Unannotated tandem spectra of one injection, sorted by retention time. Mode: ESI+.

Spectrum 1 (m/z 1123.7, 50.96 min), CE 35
994.6	70
1037.7	38
1065.6	999
1095.6	34
1105.6	222

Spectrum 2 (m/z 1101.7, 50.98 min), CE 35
339.2	56
485.3	162
486.4	66
607.3	95
647.3	280
665.3	999
891.4	66
970.5	59
1043.4	169
1083.7	286

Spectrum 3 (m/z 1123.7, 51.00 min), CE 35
994.6	75
1037.7	42
1065.6	999
1066.7	34
1095.6	38
1105.6	234

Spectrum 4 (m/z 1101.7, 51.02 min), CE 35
339.1	56
485.3	177
486.3	72
607.3	89
647.3	290
665.3	999
891.4	53
892.4	67
1043.6	167
1083.6	293

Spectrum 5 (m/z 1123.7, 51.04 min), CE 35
994.6	72
1037.6	41
1065.6	999
1066.6	40
1095.6	41
1105.7	259

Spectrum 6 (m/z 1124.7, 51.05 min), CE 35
863.5	30
994.6	77
995.6	65
1038.7	38
1065.7	999
1066.6	943
1095.6	35
1096.6	35
1105.7	230
1106.6	253

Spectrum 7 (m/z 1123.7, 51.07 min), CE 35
994.6	83
1037.7	40
1065.6	999
1066.6	34
1095.6	35
1105.6	231

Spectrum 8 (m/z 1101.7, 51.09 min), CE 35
485.3	169
486.3	82
607.3	96
647.3	307
665.3	999
891.4	67
892.4	71
970.5	59
1043.4	170
1083.6	322

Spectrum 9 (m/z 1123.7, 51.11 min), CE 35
994.7	81
1037.6	39
1065.6	999
1066.6	35
1095.7	31
1105.7	236

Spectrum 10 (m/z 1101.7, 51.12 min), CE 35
339.2	47
485.3	167
486.3	61
607.3	102
647.3	263
665.3	999
891.4	67
892.4	61
1043.4	170
1083.6	265

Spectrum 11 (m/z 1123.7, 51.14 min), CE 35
994.6	70
1037.6	39
1065.6	999
1066.6	34
1095.6	35
1105.7	236

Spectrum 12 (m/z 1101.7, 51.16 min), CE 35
485.4	198
486.4	79
607.4	106
647.4	267
665.3	999
891.4	64
892.4	61
970.5	65
1043.5	160
1083.6	300

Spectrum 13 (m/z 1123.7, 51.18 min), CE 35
994.6	67
1037.6	42
1065.6	999
1066.7	34
1095.7	31
1105.7	242

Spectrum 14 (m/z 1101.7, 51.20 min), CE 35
339.2	57
485.3	191
486.3	82
607.3	109
647.4	300
665.3	999
891.4	63
892.4	61
1043.5	170
1083.6	321

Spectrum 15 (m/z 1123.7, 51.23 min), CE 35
994.6	69
1037.6	40
1065.6	999
1095.7	34
1105.7	242

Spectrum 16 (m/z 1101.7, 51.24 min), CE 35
485.3	172
486.3	71
504.3	57
607.3	86
647.3	269
665.3	999
891.4	59
892.4	60
1043.5	156
1083.6	313

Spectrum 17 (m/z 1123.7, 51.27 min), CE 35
994.6	73
1037.6	39
1065.6	999
1095.7	35
1105.6	236

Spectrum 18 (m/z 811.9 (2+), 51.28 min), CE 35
666.3	122
680.3	496
681.1	164
722.9	111
736.9	999
737.6	391
788.4	166
789.1	119
802.3	99
1165.5	184

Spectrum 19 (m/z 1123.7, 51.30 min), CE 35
994.6	74
1037.7	34
1065.6	999
1105.6	236

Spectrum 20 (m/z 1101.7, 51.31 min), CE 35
339.3	56
485.3	154
486.2	63
607.4	97
647.3	281
665.3	999
891.4	71
970.5	62
1043.4	200
1083.6	315

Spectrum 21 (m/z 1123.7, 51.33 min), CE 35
994.6	69
1037.6	42
1065.6	999
1066.6	31
1095.6	37
1105.6	243

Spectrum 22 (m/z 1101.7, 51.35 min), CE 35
339.3	58
485.3	193
486.3	83
607.4	104
647.3	309
665.3	999
891.4	67
892.4	69
1043.5	192
1083.7	285

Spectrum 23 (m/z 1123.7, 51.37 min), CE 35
994.6	69
1037.6	41
1065.6	999
1066.6	40
1095.6	33
1105.7	223

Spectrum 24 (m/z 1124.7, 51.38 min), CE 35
994.6	74
995.6	62
1037.7	33
1038.7	37
1065.7	999
1066.6	852
1095.7	34
1096.6	34
1105.7	230
1106.7	227

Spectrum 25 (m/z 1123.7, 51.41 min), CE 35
994.6	73
1037.7	39
1065.6	999
1095.7	37
1105.6	248

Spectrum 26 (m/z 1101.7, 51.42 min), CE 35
339.2	47
485.3	162
486.2	81
607.3	86
647.4	265
665.3	999
891.4	74
892.5	62
1043.5	183
1083.5	315

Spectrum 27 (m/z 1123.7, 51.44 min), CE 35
994.6	72
1037.6	38
1065.7	999
1066.6	31
1095.6	33
1105.7	222

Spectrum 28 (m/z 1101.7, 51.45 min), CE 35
485.3	214
486.3	67
607.3	97
647.3	301
665.3	999
891.5	71
892.4	67
970.5	64
1043.5	174
1083.6	312

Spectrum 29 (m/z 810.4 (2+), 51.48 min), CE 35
666.0	174
680.0	542
722.6	146
736.5	999
788.1	173
793.6	77
1065.5	77
1164.5	185
1165.6	79
1221.6	96

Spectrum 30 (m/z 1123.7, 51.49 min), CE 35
994.6	78
1037.6	39
1065.6	999
1066.7	37
1095.6	31
1105.6	240

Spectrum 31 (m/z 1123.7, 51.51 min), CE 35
994.6	71
1037.6	36
1065.6	999
1095.7	33
1105.7	247

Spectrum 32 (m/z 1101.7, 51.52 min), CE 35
485.3	191
486.3	83
607.3	85
647.3	301
665.3	999
891.4	72
892.5	65
970.5	57
1043.5	175
1083.6	320

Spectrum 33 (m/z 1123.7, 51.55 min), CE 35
994.6	77
1037.6	42
1065.6	999
1066.6	32
1095.7	38
1105.7	238

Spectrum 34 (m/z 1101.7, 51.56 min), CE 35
339.2	54
485.3	180
486.3	71
607.2	99
647.3	295
665.3	999
891.4	56
892.4	64
1043.4	165
1083.6	300

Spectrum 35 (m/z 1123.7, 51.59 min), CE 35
994.6	74
1037.6	40
1065.6	999
1095.6	33
1105.6	235

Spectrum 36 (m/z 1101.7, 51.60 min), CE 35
339.3	60
485.3	202
486.3	78
607.3	114
647.4	299
665.4	999
891.5	61
892.4	71
1043.5	180
1083.6	320

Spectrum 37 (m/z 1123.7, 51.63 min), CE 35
994.6	74
1037.6	42
1065.6	999
1066.6	32
1095.6	39
1105.7	251

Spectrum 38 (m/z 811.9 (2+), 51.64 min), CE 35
666.3	126
680.3	519
681.0	281
722.9	132
736.8	999
737.5	631
788.4	150
789.1	147
793.8	118
1165.5	207

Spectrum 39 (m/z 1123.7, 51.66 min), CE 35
994.6	72
1037.6	37
1065.6	999
1095.6	35
1105.7	237

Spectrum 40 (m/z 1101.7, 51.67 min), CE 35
339.3	61
485.3	170
486.3	77
504.3	48
607.3	91
647.3	287
665.3	999
892.3	57
1043.4	176
1083.6	324

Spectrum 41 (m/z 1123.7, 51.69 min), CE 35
994.6	78
1037.6	41
1065.6	999
1066.7	35
1095.8	36
1105.7	234

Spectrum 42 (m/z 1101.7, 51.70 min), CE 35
339.3	49
485.3	170
486.2	50
607.3	93
647.3	263
665.3	999
891.4	61
892.5	75
1043.5	188
1083.6	285

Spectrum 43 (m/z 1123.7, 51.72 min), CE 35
994.6	66
1037.6	39
1065.6	999
1095.6	34
1105.6	241

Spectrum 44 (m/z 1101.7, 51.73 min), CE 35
339.2	62
485.3	188
486.2	81
607.3	89
647.3	269
665.3	999
892.4	76
970.5	59
1043.4	199
1083.6	330

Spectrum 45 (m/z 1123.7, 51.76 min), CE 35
994.6	74
1037.6	39
1065.6	999
1095.6	34
1105.7	238

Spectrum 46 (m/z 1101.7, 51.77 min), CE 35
485.3	203
486.3	68
607.3	115
647.3	294
665.3	999
891.4	66
892.3	57
970.5	54
1043.4	170
1083.6	278

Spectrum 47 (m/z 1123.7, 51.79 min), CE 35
994.6	82
1037.7	43
1065.6	999
1095.6	38
1105.6	244

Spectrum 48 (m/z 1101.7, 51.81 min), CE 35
485.3	206
486.3	65
504.3	58
607.3	105
647.3	295
665.3	999
892.4	59
970.5	54
1043.4	199
1083.6	303

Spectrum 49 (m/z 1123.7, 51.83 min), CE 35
994.6	69
1037.6	39
1065.6	999
1066.6	42
1095.6	35
1105.7	240

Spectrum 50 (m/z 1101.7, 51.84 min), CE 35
485.3	185
486.3	76
607.3	99
647.3	287
665.3	999
891.5	73
892.4	62
970.5	49
1043.4	178
1083.7	285

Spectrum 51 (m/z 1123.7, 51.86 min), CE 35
994.6	75
1037.7	38
1065.6	999
1066.5	38
1095.7	36
1105.7	247

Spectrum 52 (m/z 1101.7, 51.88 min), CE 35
339.3	73
485.3	178
486.3	73
607.3	105
647.3	274
665.3	999
891.3	65
892.4	73
1043.4	182
1083.6	280

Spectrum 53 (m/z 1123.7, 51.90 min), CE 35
994.6	75
1037.6	36
1065.6	999
1066.7	42
1095.7	38
1105.6	246

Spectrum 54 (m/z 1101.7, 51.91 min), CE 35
485.3	176
486.3	65
607.3	94
647.3	260
665.4	999
891.4	69
892.4	65
970.5	54
1043.4	190
1083.6	281

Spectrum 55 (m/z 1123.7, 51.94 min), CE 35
994.6	75
1037.6	40
1065.6	999
1066.6	36
1095.7	32
1105.7	250

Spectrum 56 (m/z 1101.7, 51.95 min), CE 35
485.3	164
486.3	54
504.1	61
607.5	106
647.4	260
665.3	999
891.4	55
892.4	69
1043.4	185
1083.7	267

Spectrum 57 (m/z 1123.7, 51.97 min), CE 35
994.6	76
1037.6	38
1065.6	999
1066.6	36
1095.6	32
1105.7	236

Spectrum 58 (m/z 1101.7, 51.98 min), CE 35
339.3	62
485.4	188
486.3	89
607.3	97
647.4	271
665.3	999
891.4	64
970.6	63
1043.4	171
1083.7	272

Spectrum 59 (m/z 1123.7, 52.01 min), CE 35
994.6	78
1037.6	40
1065.6	999
1066.6	32
1095.6	37
1105.6	241

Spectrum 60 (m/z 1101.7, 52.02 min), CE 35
339.3	74
485.3	139
486.3	76
504.3	76
607.2	94
647.3	327
665.3	999
891.4	75
1043.4	191
1083.6	306

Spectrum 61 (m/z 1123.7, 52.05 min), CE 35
994.6	74
1037.6	40
1065.6	999
1066.6	37
1095.7	33
1105.7	253

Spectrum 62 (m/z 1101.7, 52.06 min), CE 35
339.2	53
485.3	158
486.2	63
607.2	93
647.3	300
665.3	999
891.4	60
892.4	64
1043.4	160
1083.6	296

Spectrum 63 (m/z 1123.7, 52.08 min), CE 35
994.6	71
1037.6	41
1065.6	999
1066.6	37
1095.6	35
1105.7	253

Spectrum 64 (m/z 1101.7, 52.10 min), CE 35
485.3	144
486.2	72
607.2	90
647.4	267
665.3	999
891.3	61
892.3	72
970.5	50
1043.5	151
1083.6	246

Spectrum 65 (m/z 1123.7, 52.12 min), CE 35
994.6	72
1037.7	41
1065.6	999
1066.7	33
1095.6	36
1105.6	235

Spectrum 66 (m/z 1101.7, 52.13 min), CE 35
339.2	54
485.3	167
486.3	74
607.3	104
647.4	268
665.3	999
891.4	74
892.4	66
1043.4	183
1083.6	274

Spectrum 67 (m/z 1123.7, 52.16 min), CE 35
994.6	76
1037.6	42
1065.6	999
1066.7	31
1095.6	35
1105.7	235

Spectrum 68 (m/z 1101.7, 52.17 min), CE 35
339.2	67
485.3	210
486.3	90
607.4	87
647.3	293
665.3	999
891.5	84
892.3	66
1043.5	179
1083.6	303

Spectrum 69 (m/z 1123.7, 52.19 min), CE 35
994.6	68
1037.6	40
1065.6	999
1066.7	45
1095.6	39
1105.7	250

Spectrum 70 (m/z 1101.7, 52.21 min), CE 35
339.1	62
485.3	185
486.3	94
504.3	61
607.3	99
647.3	318
665.3	999
892.4	59
1043.4	201
1083.6	284

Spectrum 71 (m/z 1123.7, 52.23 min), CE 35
994.6	68
1037.6	39
1065.7	999
1066.6	36
1095.6	33
1105.7	229

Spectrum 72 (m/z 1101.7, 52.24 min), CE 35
485.3	194
486.3	84
607.3	116
647.3	285
665.3	999
891.4	69
892.4	66
970.5	45
1043.4	182
1083.6	265

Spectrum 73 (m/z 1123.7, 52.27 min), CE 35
994.6	72
1037.7	33
1065.6	999
1066.7	34
1095.6	36
1105.6	252

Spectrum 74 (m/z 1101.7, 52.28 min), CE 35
339.1	65
485.3	162
486.3	75
607.3	100
647.3	276
665.3	999
891.4	64
892.4	56
1043.4	169
1083.7	302

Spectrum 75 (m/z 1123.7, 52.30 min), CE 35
994.6	70
1037.6	38
1065.6	999
1095.6	39
1105.7	235

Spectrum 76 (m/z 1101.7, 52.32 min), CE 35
485.3	190
486.3	71
607.3	118
647.3	305
665.3	999
891.4	70
892.4	60
970.4	55
1043.5	196
1083.6	294

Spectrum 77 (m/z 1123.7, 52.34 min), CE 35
994.6	72
1037.7	39
1065.6	999
1066.6	33
1095.6	38
1105.6	239

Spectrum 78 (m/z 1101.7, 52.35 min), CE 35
339.2	57
485.3	194
486.3	75
607.3	102
647.4	297
665.3	999
891.4	83
892.3	66
1043.4	190
1083.6	299

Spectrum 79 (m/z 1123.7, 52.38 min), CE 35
994.7	74
1037.7	45
1065.7	999
1066.6	41
1095.6	37
1105.7	237

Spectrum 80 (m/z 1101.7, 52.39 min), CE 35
339.3	56
485.3	139
486.2	89
607.4	95
647.3	262
665.4	999
891.4	56
892.5	70
1043.5	202
1083.6	270

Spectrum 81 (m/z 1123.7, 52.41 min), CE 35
994.6	69
1037.6	34
1065.6	999
1066.6	38
1095.7	34
1105.6	245

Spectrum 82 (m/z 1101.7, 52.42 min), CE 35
339.3	54
485.3	195
486.2	79
607.3	91
647.3	283
665.3	999
891.4	76
970.4	50
1043.5	169
1083.6	311

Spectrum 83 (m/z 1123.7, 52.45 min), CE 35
994.6	71
1037.6	39
1065.6	999
1066.6	31
1105.6	249

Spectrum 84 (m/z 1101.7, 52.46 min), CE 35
339.3	45
485.3	157
486.3	85
607.3	107
647.4	274
665.4	999
891.3	65
892.4	81
1043.4	167
1083.6	270

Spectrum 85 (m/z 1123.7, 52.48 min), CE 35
994.6	74
1037.6	37
1065.7	999
1095.6	34
1105.7	238

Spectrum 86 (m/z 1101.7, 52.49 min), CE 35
485.4	189
486.4	64
607.3	113
647.3	266
665.3	999
891.4	57
892.4	59
970.5	58
1043.4	176
1083.6	308

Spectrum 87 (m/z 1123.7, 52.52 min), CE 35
994.6	70
1037.7	39
1065.6	999
1095.7	32
1105.7	240

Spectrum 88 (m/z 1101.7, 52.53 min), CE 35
339.2	65
485.3	186
486.3	73
607.3	90
647.3	273
665.3	999
891.4	69
892.5	61
1043.4	177
1083.6	327

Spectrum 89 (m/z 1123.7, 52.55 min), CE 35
994.6	77
1037.6	39
1065.6	999
1066.7	39
1095.6	30
1105.7	231

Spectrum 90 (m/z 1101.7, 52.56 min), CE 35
485.3	182
486.3	79
607.3	100
647.4	299
665.3	999
891.4	78
892.4	63
970.4	51
1043.4	173
1083.6	344

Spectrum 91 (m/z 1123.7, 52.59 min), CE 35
994.6	70
1037.6	38
1065.6	999
1095.6	36
1105.6	230

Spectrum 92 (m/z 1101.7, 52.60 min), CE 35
339.3	45
485.3	172
486.4	86
607.2	84
647.3	315
665.3	999
891.3	74
892.4	46
1043.4	137
1083.6	319

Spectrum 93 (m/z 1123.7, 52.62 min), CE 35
994.6	75
1037.6	37
1065.7	999
1095.6	35
1105.7	242

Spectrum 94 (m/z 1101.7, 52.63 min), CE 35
339.3	54
485.3	171
486.2	62
607.3	95
647.3	280
665.3	999
891.4	67
892.4	67
1043.5	164
1083.6	340

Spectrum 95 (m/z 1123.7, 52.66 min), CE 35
994.6	69
1037.6	39
1065.6	999
1095.7	40
1105.7	246

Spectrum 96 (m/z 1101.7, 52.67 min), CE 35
339.1	59
485.3	190
486.3	68
607.3	69
647.3	230
665.3	999
891.4	57
892.4	69
1043.5	167
1083.6	330

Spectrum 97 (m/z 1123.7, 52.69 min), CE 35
994.6	77
1037.6	37
1065.6	999
1095.7	35
1105.6	247

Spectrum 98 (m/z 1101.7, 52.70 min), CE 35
485.3	166
486.2	85
607.3	89
647.3	287
665.3	999
891.4	71
892.5	59
970.5	65
1043.4	166
1083.6	290

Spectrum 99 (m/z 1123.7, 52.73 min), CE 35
994.6	73
1037.6	36
1065.6	999
1095.6	32
1105.6	245

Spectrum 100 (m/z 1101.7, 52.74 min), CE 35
339.2	60
485.3	164
486.4	76
607.3	101
647.4	280
665.3	999
891.4	79
892.4	67
1043.4	179
1083.7	285

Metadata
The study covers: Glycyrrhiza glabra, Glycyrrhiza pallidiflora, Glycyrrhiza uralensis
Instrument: LTQ-FT (Thermo Fisher Scientific)
Sample: isolate: KDRI2022_SE34_GU0001; tissue: leaf; organism: Glycyrrhiza uralensis
Data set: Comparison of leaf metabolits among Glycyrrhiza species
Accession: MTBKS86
